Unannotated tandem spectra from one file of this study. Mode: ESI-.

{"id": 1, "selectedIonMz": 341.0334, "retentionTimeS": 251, "peak_list": {"341.0334": 100}}

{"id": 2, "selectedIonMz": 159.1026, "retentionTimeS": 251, "peak_list": {"113.0974": 35, "159.1029": 100}}

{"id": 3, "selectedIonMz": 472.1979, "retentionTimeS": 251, "peak_list": {"472.1978": 100}}

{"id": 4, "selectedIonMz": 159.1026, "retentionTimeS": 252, "peak_list": {"113.0975": 35, "159.1031": 100}}

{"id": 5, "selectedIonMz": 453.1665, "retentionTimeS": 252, "peak_list": {"453.1665": 100}}

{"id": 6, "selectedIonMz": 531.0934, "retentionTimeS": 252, "peak_list": {"531.0934": 100}}

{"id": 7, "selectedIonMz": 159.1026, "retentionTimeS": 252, "peak_list": {"113.0973": 90, "159.1027": 100}}

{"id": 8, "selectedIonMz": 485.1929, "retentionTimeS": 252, "peak_list": {"485.1929": 100}}

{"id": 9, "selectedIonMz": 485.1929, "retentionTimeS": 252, "peak_list": {"175.0273": 14, "416.1226": 100, "485.1931": 30}}

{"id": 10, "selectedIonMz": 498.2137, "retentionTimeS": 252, "peak_list": {"495.2138": 100, "496.2176": 26, "498.2137": 67}}

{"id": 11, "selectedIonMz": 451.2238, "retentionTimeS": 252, "peak_list": {"451.2237": 100}}

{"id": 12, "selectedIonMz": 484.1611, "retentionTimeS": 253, "peak_list": {"484.1611": 100}}
